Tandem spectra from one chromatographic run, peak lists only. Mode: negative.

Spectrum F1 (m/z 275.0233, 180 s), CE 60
80.9636 (100), 79.9558 (85), 59.0122 (9), 242.1971 (8), 259.1494 (7)

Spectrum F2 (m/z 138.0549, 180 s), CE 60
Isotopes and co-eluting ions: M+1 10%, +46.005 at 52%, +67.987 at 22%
94.0282 (100), 92.3408 (36), 93.0332 (26), 80.8857 (22)

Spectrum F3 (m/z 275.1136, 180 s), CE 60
80.9637 (100), 79.9559 (67), 59.0122 (11), 110.0669 (9), 65.0665 (8), 124.8569 (7)

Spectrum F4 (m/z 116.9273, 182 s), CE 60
99.9243 (100), 116.9272 (17), 100.9244 (9)

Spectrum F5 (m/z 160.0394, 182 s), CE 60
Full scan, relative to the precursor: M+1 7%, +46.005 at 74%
61.9869 (100), 131.0365 (45), 160.0382 (30), 57.0330 (7), 158.0246 (6)

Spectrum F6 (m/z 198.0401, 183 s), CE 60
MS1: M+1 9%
82.0283 (100), 61.9869 (37), 81.0206 (7), 79.9559 (6), 96.9586 (5), 103.9189 (5), 90.8787 (4)

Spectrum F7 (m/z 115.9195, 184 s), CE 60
99.9243 (100), 115.9192 (3), 97.9297 (2)

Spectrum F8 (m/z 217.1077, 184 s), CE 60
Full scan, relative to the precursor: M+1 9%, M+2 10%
124.8898 (100), 71.0486 (78), 61.9869 (62), 99.9242 (41), 57.0330 (36), 79.9558 (33), 88.0390 (29), 73.0278 (23), 80.9635 (20), 99.0437 (12), 71.0122 (10), 59.0123 (9), 87.0434 (6), 93.1176 (6), 83.0081 (5), 63.9854 (5)

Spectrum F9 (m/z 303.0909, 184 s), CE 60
80.9637 (100), 79.9559 (62), 59.0121 (7), 160.0389 (5), 89.9706 (4), 139.0446 (4), 277.0028 (4), 228.8264 (4), 71.9869 (4), 70.9052 (3)

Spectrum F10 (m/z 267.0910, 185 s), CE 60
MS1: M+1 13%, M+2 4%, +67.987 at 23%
79.9559 (100), 80.9636 (19), 103.0731 (3), 158.9241 (3), 60.9131 (2)

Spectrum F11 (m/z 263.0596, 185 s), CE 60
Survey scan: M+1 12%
80.9637 (100), 79.9559 (49), 96.9586 (11), 191.0080 (6), 188.1210 (5), 212.1024 (5), 97.0331 (5), 53.9305 (5), 50.9222 (4)

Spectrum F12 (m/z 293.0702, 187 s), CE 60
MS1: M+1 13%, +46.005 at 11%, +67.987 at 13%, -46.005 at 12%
80.9636 (100), 79.9558 (43), 96.9585 (23), 170.8177 (12), 94.1217 (11)

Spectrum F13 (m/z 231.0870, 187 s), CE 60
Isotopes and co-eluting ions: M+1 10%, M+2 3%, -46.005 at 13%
79.9560 (100), 80.9636 (70), 85.0282 (18), 99.9242 (17), 59.0122 (16), 65.0042 (13), 187.2313 (13)

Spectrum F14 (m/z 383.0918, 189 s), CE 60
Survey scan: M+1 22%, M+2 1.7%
80.9637 (100), 79.9559 (85), 99.9244 (10), 61.9870 (8), 301.2047 (7), 96.9583 (7), 116.9488 (6), 50.9689 (5), 62.0222 (5)

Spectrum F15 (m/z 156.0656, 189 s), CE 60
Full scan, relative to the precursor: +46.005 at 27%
92.3434 (100), 150.3727 (74), 77.4242 (66), 68.4873 (60), 96.7231 (59), 53.9926 (58), 66.5285 (58), 66.9343 (55)

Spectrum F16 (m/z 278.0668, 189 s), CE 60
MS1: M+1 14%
79.9560 (100), 80.9637 (52), 96.9585 (17), 174.0550 (14), 160.0394 (12), 61.9868 (12), 144.0447 (10), 165.9797 (8), 168.9716 (8), 223.2257 (8), 54.0274 (8), 241.0444 (8)

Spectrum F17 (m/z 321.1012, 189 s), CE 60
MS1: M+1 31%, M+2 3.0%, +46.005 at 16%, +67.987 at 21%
80.9636 (100), 79.9557 (98), 96.9586 (53), 61.9865 (9), 308.7785 (9), 83.0276 (7), 318.9337 (7), 171.9197 (7), 81.9518 (7), 77.0789 (7)

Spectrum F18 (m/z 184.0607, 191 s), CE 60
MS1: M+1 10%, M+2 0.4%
59.0124 (100), 84.0438 (91), 112.0390 (67), 97.0154 (60), 124.0388 (51), 94.0284 (23), 66.0334 (16), 71.0124 (16), 53.9160 (8)

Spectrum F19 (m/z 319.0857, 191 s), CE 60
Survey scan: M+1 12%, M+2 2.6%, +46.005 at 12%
80.9637 (100), 79.9559 (87), 96.9586 (11), 108.0201 (8), 211.8628 (5), 176.1383 (4), 182.0471 (4), 97.9929 (4), 72.0567 (4), 75.0285 (4), 53.0484 (3)

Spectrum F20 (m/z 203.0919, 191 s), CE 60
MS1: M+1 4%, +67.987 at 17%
79.9558 (100), 80.9635 (74), 155.9896 (64), 67.9453 (54)

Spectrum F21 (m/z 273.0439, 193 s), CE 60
79.9558 (100), 92.3406 (14), 80.9634 (12), 140.7346 (11), 105.5848 (10), 225.4181 (10), 71.5138 (9), 247.8131 (9), 64.6196 (9), 242.3445 (9), 77.5314 (8), 73.8464 (8), 86.4602 (8), 64.7589 (8), 56.1016 (7)

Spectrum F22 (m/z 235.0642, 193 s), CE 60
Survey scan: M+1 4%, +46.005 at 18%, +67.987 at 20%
79.9559 (100), 80.9637 (71), 163.8944 (7), 58.9759 (6)

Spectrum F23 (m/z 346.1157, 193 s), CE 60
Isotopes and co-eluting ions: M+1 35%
79.9558 (100), 80.9636 (90), 174.0388 (10), 300.7031 (10), 125.1645 (9), 51.0167 (7)

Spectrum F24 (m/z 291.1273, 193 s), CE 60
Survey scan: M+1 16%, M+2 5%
80.9637 (100), 79.9559 (15)

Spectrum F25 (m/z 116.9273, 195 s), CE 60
99.9243 (100), 116.9271 (19), 100.9245 (10)

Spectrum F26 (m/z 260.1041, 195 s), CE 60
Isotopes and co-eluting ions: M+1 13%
79.9557 (100), 80.9637 (52), 96.9587 (30), 59.0123 (15), 111.0028 (13), 63.0594 (12)

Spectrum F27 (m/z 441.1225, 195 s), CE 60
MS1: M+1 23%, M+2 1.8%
79.9559 (100), 80.9636 (10), 61.9868 (3)

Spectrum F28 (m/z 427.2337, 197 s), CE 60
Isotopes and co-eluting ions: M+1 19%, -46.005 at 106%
79.9557 (100), 80.9636 (78), 61.9868 (48), 266.7205 (16)

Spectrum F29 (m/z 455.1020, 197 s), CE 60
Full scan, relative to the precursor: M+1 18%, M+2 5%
79.9558 (100), 80.9637 (69), 61.9868 (23), 204.2254 (6), 239.2471 (5)

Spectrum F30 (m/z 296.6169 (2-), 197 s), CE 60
79.9558 (100), 80.9636 (15), 93.9715 (6), 124.0058 (5), 92.3427 (5)

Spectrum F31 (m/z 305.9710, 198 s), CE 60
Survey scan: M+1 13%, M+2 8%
160.0392 (100), 79.9559 (30), 80.9637 (28), 215.9747 (26), 159.0313 (14), 119.0488 (9), 96.9586 (7), 132.0441 (7), 162.0548 (7), 161.0425 (6), 131.0365 (4), 147.0317 (3), 187.9790 (2), 217.9902 (2)

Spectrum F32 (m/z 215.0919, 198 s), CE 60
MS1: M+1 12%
122.8928 (100), 61.9869 (89), 144.0078 (22), 79.9557 (8), 108.0439 (5), 70.0036 (3), 85.8685 (3), 66.9624 (3)

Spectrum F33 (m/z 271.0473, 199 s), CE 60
79.9559 (100), 123.0076 (92), 80.9635 (80), 253.0554 (46), 74.0823 (37)

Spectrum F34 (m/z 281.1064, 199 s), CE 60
79.9558 (100), 80.9635 (10), 278.1801 (10), 90.8987 (9), 204.8089 (9), 83.9237 (7)

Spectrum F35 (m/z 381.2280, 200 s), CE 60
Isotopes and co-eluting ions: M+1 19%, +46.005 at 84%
79.9558 (100), 80.9636 (80), 61.9869 (28), 300.9468 (19), 127.8320 (15), 50.9298 (12)

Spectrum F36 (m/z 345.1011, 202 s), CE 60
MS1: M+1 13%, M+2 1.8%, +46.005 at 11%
79.9559 (100), 80.9638 (96), 95.9509 (10), 337.3725 (10), 70.0118 (8), 66.9820 (8)

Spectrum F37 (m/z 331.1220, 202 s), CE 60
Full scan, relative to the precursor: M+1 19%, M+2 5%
80.9637 (100), 79.9559 (10)

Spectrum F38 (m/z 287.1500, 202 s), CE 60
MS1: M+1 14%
79.9559 (100), 80.9637 (62), 146.8735 (15), 59.0124 (14), 251.1600 (14), 57.0333 (12), 256.7303 (11), 96.9583 (10)

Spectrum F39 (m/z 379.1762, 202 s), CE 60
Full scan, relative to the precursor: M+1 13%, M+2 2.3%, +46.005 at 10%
80.9635 (100), 79.9558 (90), 73.0280 (81), 61.9868 (77), 96.9588 (29), 246.0860 (20), 208.9996 (19), 76.9161 (17)

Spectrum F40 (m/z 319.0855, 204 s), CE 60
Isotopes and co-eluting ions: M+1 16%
80.9637 (100), 79.9558 (72), 96.9585 (20), 85.8957 (4)

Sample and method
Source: Rattus norvegicus
Mass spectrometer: Thermo Q Exactive Orbitrap
Preparation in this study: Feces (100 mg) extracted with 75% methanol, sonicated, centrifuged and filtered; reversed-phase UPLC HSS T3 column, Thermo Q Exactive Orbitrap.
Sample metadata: dose: 0.315 g/kg body weight; material: feces; health: CCl4-induced liver fibrosis; time: 2 weeks; treatment: Rhododendron molle extract
Title: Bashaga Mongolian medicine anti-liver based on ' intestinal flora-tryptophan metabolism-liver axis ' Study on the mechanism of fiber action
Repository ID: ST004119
